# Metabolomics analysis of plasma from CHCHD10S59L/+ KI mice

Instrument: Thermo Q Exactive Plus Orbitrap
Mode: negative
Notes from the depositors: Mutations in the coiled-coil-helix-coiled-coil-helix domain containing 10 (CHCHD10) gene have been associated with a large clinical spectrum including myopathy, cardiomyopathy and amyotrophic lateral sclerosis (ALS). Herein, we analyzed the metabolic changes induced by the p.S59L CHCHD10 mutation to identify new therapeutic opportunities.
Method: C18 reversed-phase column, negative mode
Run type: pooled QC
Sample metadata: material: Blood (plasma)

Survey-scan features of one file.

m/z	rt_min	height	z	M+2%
229.012	0.95	1.1e6	-	-
247.094	0.95	4.7e5	-	-
273.026	0.95	4.2e5	-	-
308.099	0.95	4.1e5	-	-
261.026	0.95	2.5e5	-	-
202.802	0.96	3.4e5	-	-
211.830	0.96	2.4e5	-	-
151.873	0.97	2.0e5	-	-
213.802	0.98	2.6e5	-	-
170.847	0.98	1.9e5	-	-
203.799	0.99	9.9e5	-	-
138.889	0.99	6.5e5	-	-
156.865	0.99	3.7e5	-	-
199.019	0.99	3.0e5	-	-
206.788	0.99	2.3e5	-	-
251.787	0.99	2.1e5	-	-
240.761	0.99	1.9e5	-	-
102.018	0.99	5.8e5	-	-
208.811	0.99	1.8e5	-	-
289.703	1.00	4.4e5	-	-
82.971	1.00	1.9e5	-	-
152.871	1.00	2.9e5	-	-
176.836	1.00	8.5e5	-	-
154.868	1.00	5.1e5	-	-
175.839	1.00	3.4e5	-	-
181.838	1.00	3.1e5	-	-
249.789	1.00	2.7e5	-	-
210.808	1.00	2.6e5	-	-
287.706	1.01	1.1e6	-	-
211.805	1.01	1.0e6	1	-
285.708	1.01	9.7e5	-	-
283.710	1.01	5.0e5	-	-
237.765	1.01	4.2e5	-	-
173.842	1.01	3.6e5	-	-
247.749	1.01	2.9e5	-	-
245.043	1.01	2.4e5	-	-
197.735	1.01	1.9e5	-	-
195.739	1.01	1.7e5	-	-
156.895	1.01	2.4e5	-	-
119.034	1.02	9.2e5	-	-
80.973	1.02	3.0e5	-	-
236.799	1.02	1.6e5	-	-
278.911	1.02	2.2e5	-	-
276.914	1.03	2.1e5	-	-
151.017	1.03	1.6e5	-	-
163.846	1.03	1.1e6	-	-
244.755	1.03	2.0e5	-	-
115.002	1.04	4.2e5	-	-
197.881	1.04	1.6e5	-	-
161.849	1.04	1.0e6	-	-
179.841	1.05	8.7e5	1	-
339.686	1.05	2.1e5	-	-
154.898	1.05	4.3e5	-	-
156.895	1.05	3.0e5	-	-
134.909	1.05	2.2e5	-	-
128.034	1.05	1.8e5	-	-
169.833	1.05	1.5e5	-	-
146.081	1.05	3.5e5	-	-
221.902	1.05	3.1e5	-	-
259.876	1.05	2.5e5	-	-
219.862	1.06	2.9e5	-	-
203.844	1.06	3.6e5	-	-
217.083	1.06	3.5e5	-	-
146.866	1.06	2.7e5	-	-
189.870	1.06	2.6e5	-	-
190.972	1.06	2.2e5	-	-
418.683	1.06	2.1e5	-	-
159.844	1.06	1.9e5	-	-
316.707	1.06	1.9e5	-	-
177.844	1.07	9.5e5	-	-
434.580	1.07	7.5e5	-	-
173.056	1.07	6.7e5	1	-
166.835	1.07	6.2e5	1	68
432.583	1.07	5.9e5	-	-
124.890	1.07	4.9e5	-	-
436.577	1.07	4.7e5	-	-
127.869	1.07	4.4e5	-	-
241.793	1.07	3.6e5	-	-
165.843	1.07	3.5e5	-	-
283.055	1.07	3.5e5	-	-
413.651	1.07	2.9e5	-	-
478.530	1.07	2.8e5	-	-
430.586	1.07	2.8e5	-	-
144.869	1.07	2.7e5	-	-
304.707	1.07	2.7e5	-	-
312.739	1.07	2.5e5	-	-
480.527	1.07	2.4e5	-	-
303.921	1.07	2.3e5	-	-
314.736	1.07	2.3e5	-	-
187.108	1.07	2.3e5	-	-
476.532	1.07	2.3e5	-	-
420.679	1.07	2.0e5	-	-
438.574	1.07	1.9e5	-	-
411.653	1.07	1.7e5	-	-
415.647	1.07	1.6e5	-	-
159.859	1.07	9.2e5	-	-
152.995	1.07	8.0e5	-	-
125.872	1.07	7.4e5	-	-
349.961	1.07	4.8e5	-	-
187.873	1.07	3.9e5	-	-
257.879	1.07	3.6e5	-	-
141.867	1.07	2.5e5	-	-
243.791	1.07	2.5e5	-	-
351.958	1.07	1.8e5	-	-
213.872	1.07	1.6e5	-	-
305.918	1.07	1.6e5	-	-
341.683	1.08	3.7e5	-	-
225.897	1.08	3.4e5	-	-
343.681	1.08	2.6e5	-	-
301.728	1.08	2.4e5	-	-
196.842	1.08	2.2e5	-	-
293.742	1.08	1.9e5	-	-
222.830	1.09	3.7e5	-	-
224.827	1.09	3.7e5	-	-
323.964	1.09	2.6e5	-	-
506.833	1.09	2.2e5	-	-
437.931	1.09	2.1e5	-	-
504.836	1.09	1.9e5	-	-
401.954	1.09	1.1e6	1	32
321.966	1.09	7.8e5	-	-
451.925	1.09	5.8e5	-	-
453.923	1.09	5.1e5	-	-
255.060	1.09	4.7e5	-	-
417.928	1.09	3.5e5	-	-
335.048	1.09	3.0e5	-	-
146.045	1.09	2.5e5	-	-
88.039	1.09	2.4e5	-	-
196.894	1.09	2.3e5	-	-
353.996	1.09	1.9e5	-	-
710.981	1.09	1.7e5	-	-
262.076	1.09	5.5e5	-	-
724.976	1.09	4.1e5	1	-
175.072	1.09	3.8e5	-	-
411.043	1.09	2.7e5	-	-
131.045	1.09	2.1e5	-	-
351.022	1.09	1.9e5	-	-
271.034	1.09	1.8e5	-	-
600.063	1.09	1.6e5	-	-
575.146	1.09	1.6e5	-	-
443.921	1.10	7.7e5	1	-
674.041	1.10	4.6e5	-	-
547.151	1.10	4.1e5	-	-
333.004	1.10	3.2e5	-	-
353.010	1.10	2.9e5	-	-
412.991	1.10	2.8e5	-	-
521.103	1.10	2.8e5	-	-
563.125	1.10	2.1e5	-	-
627.138	1.10	1.9e5	-	-
660.044	1.10	1.6e5	-	-
348.999	1.11	9.0e5	-	-
622.133	1.11	4.4e5	-	-
140.985	1.11	3.4e5	-	-
691.003	1.11	3.7e5	-	-
623.131	1.11	2.9e5	-	-
426.985	1.11	4.5e5	-	-
173.008	1.11	3.0e5	-	-
138.895	1.11	1.7e5	-	-
99.924	1.12	7.4e5	-	-
418.964	1.12	2.8e5	-	-
343.825	1.12	1.6e5	-	-
192.022	1.12	2.8e5	-	-
642.093	1.12	2.2e5	-	-
274.077	1.13	2.8e5	-	-
124.990	1.13	1.0e6	-	-
290.949	1.13	7.7e5	-	-
231.045	1.13	4.2e5	-	-
252.019	1.13	2.4e5	-	-
229.048	1.14	1.1e6	-	-
341.002	1.14	3.1e5	-	-
630.993	1.14	2.6e5	-	-
88.037	1.14	2.0e5	-	-
687.002	1.14	6.6e5	-	-
138.889	1.14	5.7e5	-	-
607.133	1.14	3.2e5	-	-
126.904	1.14	2.9e5	-	-
685.004	1.14	2.5e5	-	-
171.077	1.14	2.5e5	-	-
157.061	1.14	2.3e5	-	-
209.030	1.15	7.5e5	-	-
88.039	1.15	6.7e5	-	-
415.067	1.15	6.6e5	-	-
122.975	1.15	5.6e5	-	-
786.974	1.15	3.3e5	-	-
692.006	1.15	3.0e5	-	-
145.923	1.15	2.1e5	-	-
344.163	1.15	2.0e5	-	-
113.925	1.15	6.8e5	-	-
87.924	1.15	2.5e5	-	-
179.019	1.15	1.8e5	-	-
259.950	1.15	3.5e5	-	-
661.097	1.15	2.8e5	-	-
553.164	1.15	2.4e5	-	-
86.023	1.15	2.2e5	-	-
67.274	1.15	2.1e5	-	-
100.925	1.16	2.3e5	-	-
185.948	1.16	2.0e5	-	-
138.970	1.17	5.6e5	-	-
478.080	1.17	4.4e5	-	-
387.072	1.17	3.4e5	-	-
99.007	1.17	3.3e5	-	-
94.980	1.17	3.3e5	-	-
86.022	1.17	2.6e5	-	-
87.030	1.17	2.2e5	-	-
115.002	1.17	2.1e5	-	-
274.077	1.17	4.1e5	-	-
161.008	1.17	4.0e5	-	-
586.182	1.17	3.4e5	-	-
190.035	1.17	2.6e5	-	-
177.040	1.17	2.6e5	-	-
207.014	1.17	2.1e5	-	-
628.094	1.17	2.0e5	-	-
78.971	1.17	1.9e5	-	-
88.038	1.18	7.5e5	-	-
111.008	1.18	3.4e5	-	-
226.976	1.18	3.2e5	-	-
103.002	1.18	5.5e5	-	-
179.055	1.18	5.3e5	-	-
219.014	1.18	4.4e5	-	-
163.024	1.18	3.9e5	-	-
221.030	1.18	2.8e5	-	-
243.063	1.18	2.7e5	-	-
100.932	1.18	2.0e5	-	-
118.997	1.19	4.0e5	-	-
145.097	1.19	1.9e5	-	-
168.980	1.20	3.6e5	-	-
117.018	1.20	1.6e5	-	-
111.019	1.20	6.6e5	-	-
291.223	1.20	4.5e5	-	-
86.023	1.20	2.9e5	-	-
641.090	1.21	8.3e5	-	-
174.040	1.21	2.8e5	-	-
101.023	1.21	5.4e5	-	-
233.030	1.21	3.7e5	-	-
291.731	1.21	3.1e5	-	-
386.034	1.22	1.1e6	-	-
104.927	1.22	8.2e5	-	-
646.087	1.22	5.5e5	-	-
144.959	1.23	2.8e5	-	-
86.023	1.23	4.2e5	-	-
190.035	1.23	3.8e5	-	-
445.581	1.24	5.2e5	-	-
285.074	1.24	4.3e5	-	-
291.477	1.24	3.4e5	-	-
59.011	1.24	3.3e5	-	-
157.097	1.24	7.3e5	-	-
129.018	1.24	2.4e5	-	-
88.039	1.25	9.6e5	-	-
635.094	1.25	4.7e5	-	-
60.595	1.25	3.6e5	-	-
186.045	1.25	9.6e5	-	-
71.012	1.25	8.6e5	-	-
579.084	1.25	4.1e5	-	-
173.056	1.25	4.1e5	-	-
117.918	1.25	4.1e5	-	-
118.926	1.25	3.3e5	-	-
204.950	1.25	3.2e5	-	-
96.959	1.26	1.1e6	-	-
203.103	1.26	7.6e5	-	-
642.094	1.26	4.6e5	-	-
72.992	1.26	3.8e5	-	-
58.004	1.26	3.8e5	-	-
58.003	1.26	3.7e5	-	-
632.092	1.27	4.2e5	-	-
495.093	1.27	2.6e5	-	-
187.072	1.27	8.0e5	-	-
390.054	1.27	4.9e5	-	-
290.694	1.27	3.4e5	-	-
132.029	1.27	2.7e5	-	-
285.074	1.28	4.7e5	-	-
72.896	1.28	2.4e5	-	-
459.067	1.28	5.0e5	-	-
415.964	1.28	2.9e5	-	-
640.097	1.29	7.5e5	-	-
418.964	1.29	4.0e5	-	-
291.731	1.29	2.8e5	-	-
291.477	1.29	3.3e5	-	-
59.012	1.29	3.2e5	-	-
300.006	1.30	8.4e5	-	-
111.019	1.30	3.6e5	-	-
143.081	1.30	3.9e5	-	-
290.691	1.31	3.5e5	-	-
674.042	1.31	2.7e5	-	-
416.962	1.31	2.5e5	-	-
99.007	1.31	2.0e5	-	-
174.040	1.31	8.2e5	-	-
216.070	1.31	3.1e5	-	-
274.077	1.31	5.4e5	-	-
103.039	1.31	2.3e5	-	-
248.097	1.32	4.7e5	-	-
229.083	1.32	2.9e5	-	-
86.023	1.33	2.9e5	-	-
622.133	1.33	2.5e5	-	-
207.051	1.33	4.9e5	-	-
137.891	1.34	4.1e5	-	-
171.077	1.34	3.5e5	-	-
72.992	1.34	2.8e5	-	-
225.061	1.34	1.8e5	-	-
88.039	1.35	7.5e5	-	-
226.975	1.35	2.3e5	-	-
133.050	1.35	2.0e5	-	-
290.954	1.36	1.1e6	-	-
133.013	1.36	3.2e5	-	-
233.030	1.36	2.3e5	-	-
143.034	1.36	1.8e5	-	-
88.039	1.37	5.4e5	-	-
219.014	1.37	2.8e5	-	-
418.964	1.37	4.4e5	-	-
341.002	1.37	3.2e5	-	-
628.094	1.37	2.9e5	-	-
132.029	1.37	2.8e5	-	-
98.948	1.38	2.9e5	-	-
291.213	1.39	6.9e5	-	-
343.825	1.39	2.5e5	-	-
67.274	1.39	1.9e5	-	-
145.097	1.39	1.7e5	-	-
644.089	1.39	7.8e5	-	-
393.014	1.39	7.1e5	-	-
177.040	1.39	2.7e5	-	-
607.162	1.39	2.5e5	-	-
416.963	1.39	2.1e5	-	-
642.092	1.39	1.8e5	-	-
194.027	1.39	1.6e5	-	-
145.050	1.39	2.1e5	-	-
273.066	1.40	3.3e5	-	-
231.062	1.40	2.5e5	-	-
78.958	1.40	2.4e5	-	-
129.018	1.40	9.0e5	-	-
154.998	1.41	1.8e5	-	-
274.077	1.41	1.7e5	-	-
627.091	1.42	7.9e5	-	-
674.041	1.42	3.4e5	-	-
662.100	1.42	2.9e5	-	-
483.111	1.43	4.4e5	-	-
373.009	1.43	4.0e5	-	-
341.002	1.43	2.1e5	-	-
687.003	1.43	4.7e5	-	-
635.094	1.43	3.5e5	-	-
135.030	1.43	2.5e5	-	-
58.302	1.43	2.2e5	-	-
290.946	1.43	7.6e5	-	-
85.028	1.43	4.0e5	-	-
225.061	1.43	2.2e5	-	-
740.140	1.43	2.0e5	-	-
661.097	1.44	9.3e5	-	-
184.954	1.44	9.0e5	-	-
660.102	1.44	1.8e5	-	-
135.970	1.44	1.7e5	-	-
333.004	1.44	3.2e5	-	-
640.152	1.44	1.6e5	-	-
447.959	1.45	4.4e5	-	-
691.059	1.45	4.4e5	1	-
505.093	1.45	2.5e5	-	-
412.964	1.45	1.9e5	-	-
181.069	1.45	4.0e5	-	-
290.955	1.45	3.6e5	-	-
406.993	1.45	2.4e5	-	-
659.072	1.45	2.3e5	-	-
190.950	1.45	1.6e5	-	-
351.057	1.47	3.9e5	-	-
347.060	1.47	3.8e5	-	-
685.004	1.47	1.7e5	-	-
171.077	1.47	1.7e5	-	-
100.932	1.47	1.6e5	-	-
216.070	1.48	4.9e5	-	-
186.113	1.48	1.8e5	-	-
478.017	1.48	1.5e5	-	-
99.924	1.48	8.7e5	-	-
351.998	1.48	7.3e5	-	-
348.999	1.48	7.0e5	1	-
329.040	1.48	6.7e5	-	-
345.964	1.48	6.6e5	-	-
175.072	1.48	5.9e5	-	-
692.006	1.48	2.4e5	-	-
291.212	1.48	1.8e5	-	-
96.968	1.49	1.1e6	-	-
647.085	1.49	8.3e5	-	-
135.894	1.49	8.0e5	-	-
393.008	1.49	2.2e5	-	-
348.006	1.49	2.1e5	-	-
343.828	1.49	1.6e5	-	-
289.937	1.49	3.2e5	-	-
145.036	1.49	2.2e5	-	-
78.971	1.49	2.1e5	-	-
101.023	1.50	7.0e5	-	-
279.909	1.50	2.0e5	-	-
68.994	1.50	8.0e5	-	-
234.081	1.50	4.5e5	-	-
714.009	1.50	2.3e5	-	-
157.900	1.51	9.9e5	-	-
99.924	1.51	8.3e5	-	-
649.085	1.51	5.8e5	1	-
698.000	1.51	5.6e5	-	-
648.088	1.51	3.3e5	-	-
329.030	1.51	3.1e5	-	-
114.933	1.51	8.5e5	-	-
458.109	1.51	6.1e5	-	-
88.987	1.51	3.2e5	-	-
547.151	1.51	1.7e5	-	-
101.023	1.52	8.5e5	-	-
701.996	1.52	2.3e5	-	-
